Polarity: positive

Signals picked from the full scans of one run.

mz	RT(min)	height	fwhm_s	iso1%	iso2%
108.963	12.78	9.1e0	6	-	-
468.391	12.79	3.3e1	4	-	-
243.884	12.79	2.5e1	3	-	-
101.509	12.79	9.1e0	11	-	-
161.972	12.79	8.1e0	2	-	-
295.886	12.79	5.7e0	4	-	-
395.368	12.79	5.1e0	4	-	-
140.995	12.80	3.5e1	7	-	-
156.991	12.80	1.5e1	5	-	-
567.178	12.80	3.0e0	7	-	-
407.341	12.81	2.6e1	6	-	-
284.916	12.81	1.3e1	5	-	-
282.916	12.81	1.0e1	3	-	-
482.397	12.81	9.1e0	4	-	-
137.966	12.82	1.5e1	17	-	-
102.508	12.82	7.1e0	6	-	-
145.954	12.83	2.2e1	3	-	-
115.968	12.84	3.0e1	10	-	-
385.298	12.85	3.9e1	6	-	-
154.973	12.85	3.3e1	4	-	-
101.071	12.85	1.7e1	8	-	-
144.977	12.85	1.3e1	5	-	-
128.957	12.86	2.0e1	3	-	-
495.395	12.87	9.7e0	5	-	-
163.995	12.87	9.1e0	4	-	-
112.966	12.87	8.7e0	10	-	-
408.359	12.88	1.9e1	5	-	-
386.301	12.88	1.2e1	4	-	-
334.315	12.88	1.1e1	5	-	-
114.016	12.89	1.1e1	10	-	-
614.464	12.89	8.1e0	4	-	-
110.019	12.90	4.4e1	35	-	-
430.340	12.90	1.7e1	4	-	-
101.959	12.90	4.1e0	3	-	-
165.988	12.90	2.4e1	15	-	-
128.954	12.91	1.6e1	5	-	-
465.230	12.91	9.1e0	4	-	-
109.519	12.91	5.1e0	4	-	-
223.987	12.92	2.5e1	5	-	-
394.348	12.92	2.0e1	11	-	-
143.962	12.93	4.4e1	24	-	-
385.299	12.93	4.2e1	8	-	-
115.964	12.93	3.5e1	5	-	-
510.349	12.93	1.0e1	5	-	-
711.476	12.93	8.1e0	4	-	-
111.982	12.95	1.2e1	9	-	-
196.000	12.95	1.0e1	4	-	-
563.211	12.95	6.1e0	3	-	-
570.453	12.97	1.7e1	5	-	-
531.396	12.97	1.6e1	5	-	-
364.327	12.97	1.6e1	4	-	-
182.972	12.98	4.1e1	4	-	-
363.315	12.98	2.9e1	4	-	-
658.490	12.98	7.1e0	3	-	-
159.965	12.98	7.1e0	4	-	-
101.011	12.99	8.1e0	8	-	-
342.270	12.99	3.0e0	5	-	-
110.019	12.99	3.4e1	31	-	-
113.016	12.99	2.7e1	27	-	-
153.980	12.99	1.1e1	4	-	-
114.973	12.99	6.1e0	9	-	-
141.987	13.01	3.3e1	7	-	-
340.353	13.01	2.1e1	5	-	-
424.366	13.01	1.4e1	7	-	-
117.959	13.01	1.4e1	11	-	-
178.995	13.01	8.1e0	3	-	-
452.395	13.01	6.1e0	3	-	-
634.456	13.02	9.1e0	4	-	-
108.958	13.02	5.1e0	3	-	-
112.962	13.03	9.6e0	3	-	-
187.982	13.03	5.1e0	5	-	-
509.291	13.04	2.0e1	5	-	-
614.493	13.04	1.4e1	3	-	-
223.989	13.05	2.7e1	2	-	-
282.910	13.05	1.3e1	4	-	-
549.406	13.05	5.1e0	6	-	-
143.959	13.06	4.4e1	3	-	-
101.508	13.06	1.3e1	8	-	-
385.305	13.07	3.0e1	4	-	-
100.013	13.07	1.6e1	4	-	-
113.967	13.09	3.9e1	14	-	-
101.073	13.09	1.2e1	5	-	-
595.380	13.09	7.1e0	5	-	-
161.988	13.09	3.0e0	3	-	-
584.462	13.09	5.1e0	5	-	-
241.884	13.11	3.3e1	9	-	-
565.212	13.11	9.1e0	5	-	-
531.395	13.12	2.5e1	4	-	-
153.967	13.12	8.6e0	4	-	-
126.972	13.12	6.1e0	3	-	-
279.180	13.12	5.1e0	5	-	-
140.999	13.13	3.2e1	8	-	-
137.969	13.13	1.6e1	11	-	-
223.991	13.14	2.7e1	8	-	-
145.957	13.14	2.3e1	6	-	-
570.455	13.14	2.1e1	3	-	-
284.917	13.14	1.8e1	3	-	-
241.891	13.15	2.8e1	10	-	-
683.452	13.15	5.1e0	5	-	-
102.504	13.17	5.1e0	4	-	-
113.509	13.17	5.1e0	4	-	-
156.982	13.18	9.1e0	3	-	-
526.440	13.18	2.7e1	4	-	-
153.979	13.19	1.3e1	4	-	-
130.967	13.19	1.2e1	5	-	-
185.988	13.19	8.1e0	4	-	-
142.991	13.20	1.9e1	2	-	-
341.264	13.20	8.1e0	5	-	-
111.958	13.20	5.3e0	4	-	-
102.095	13.20	5.1e0	3	-	-
488.360	13.20	4.1e0	3	-	-
591.107	13.21	5.1e0	3	-	-
435.254	13.22	1.8e1	4	-	-
182.967	13.23	3.9e1	8	-	-
125.964	13.24	1.7e1	3	-	-
102.129	13.24	7.1e0	4	-	-
111.980	13.25	8.0e0	6	-	-
158.964	13.26	4.2e1	6	-	-
578.180	13.26	1.6e1	4	-	-
142.987	13.26	1.5e1	4	-	-
101.513	13.26	1.2e1	6	-	-
108.023	13.26	8.1e0	3	-	-
101.967	13.26	4.1e0	4	-	-
141.989	13.27	2.7e1	5	-	-
165.987	13.27	2.5e1	5	-	-
243.885	13.27	3.0e1	9	-	-
140.999	13.27	2.9e1	8	-	-
531.390	13.28	2.0e1	9	-	-
100.011	13.28	1.3e1	4	-	-
160.982	13.28	6.1e0	5	-	-
491.281	13.29	3.3e1	7	-	-
540.190	13.29	1.5e1	7	-	-
353.272	13.29	6.1e0	6	-	-
290.611	13.30	2.6e1	6	-	-
113.015	13.31	3.0e1	10	-	-
578.198	13.31	1.9e1	10	-	-
270.100	13.32	4.3e1	14	-	-
112.518	13.32	3.4e1	37	-	-
487.365	13.32	2.6e1	3	-	-
482.403	13.32	1.7e1	9	-	-
536.195	13.33	2.1e1	8	-	-
114.014	13.34	9.1e0	3	-	-
271.094	13.35	2.4e1	6	-	-
154.971	13.35	2.0e1	5	-	-
537.189	13.36	3.1e1	3	-	-
223.991	13.36	2.5e1	6	-	-
484.268	13.36	1.8e1	5	-	-
526.442	13.36	1.8e1	5	-	-
241.888	13.37	3.5e1	11	-	-
165.990	13.37	2.3e1	6	-	-
473.261	13.37	1.5e1	5	-	-
144.981	13.38	1.3e1	8	-	-
571.456	13.38	6.1e0	6	-	-
491.170	13.39	1.1e1	6	-	-
158.000	13.39	7.1e0	5	-	-
109.520	13.39	5.8e0	3	-	-
111.118	13.40	6.1e0	6	-	-
142.955	13.40	3.3e0	5	-	-
541.182	13.41	2.3e1	8	-	-
100.013	13.41	1.6e1	11	-	-
302.983	13.42	3.5e1	3	-	-
113.965	13.42	2.8e1	11	-	-
178.986	13.42	1.2e1	3	-	-
110.522	13.42	5.9e0	10	-	-
243.889	13.43	3.1e1	8	-	-
542.192	13.44	8.1e0	4	-	-
138.973	13.45	1.5e1	3	-	-
466.269	13.46	2.4e1	10	-	-
256.917	13.46	1.2e1	4	-	-
100.958	13.46	7.1e0	3	-	-
483.282	13.46	3.9e1	4	-	-
141.986	13.46	3.4e1	4	-	-
491.276	13.46	2.5e1	3	-	-
101.509	13.46	1.2e1	3	-	-
169.980	13.47	6.1e0	5	-	-
290.613	13.48	3.2e1	11	-	-
145.958	13.48	2.3e1	3	-	-
399.305	13.48	5.5e0	4	-	-
108.958	13.48	5.1e0	4	-	-
141.958	13.49	3.6e1	4	-	-
685.112	13.49	9.7e0	4	-	-
186.976	13.50	4.1e1	6	-	-
506.257	13.50	1.6e1	3	-	-
286.903	13.50	9.1e0	3	-	-
128.948	13.51	1.1e1	6	-	-
155.967	13.51	6.1e0	7	-	-
101.072	13.52	1.6e1	8	-	-
158.963	13.53	3.0e1	11	-	-
125.967	13.53	1.0e1	8	-	-
641.108	13.53	8.1e0	5	-	-
140.994	13.54	4.5e1	7	-	-
110.018	13.54	3.0e1	16	-	-
270.095	13.54	2.9e1	13	-	-
443.343	13.54	2.4e1	6	-	-
165.987	13.54	2.2e1	2	-	-
578.203	13.54	1.4e1	6	-	-
300.983	13.54	1.1e1	5	-	-
178.991	13.54	8.1e0	6	-	-
505.255	13.55	3.6e1	6	-	-
540.195	13.55	1.4e1	4	-	-
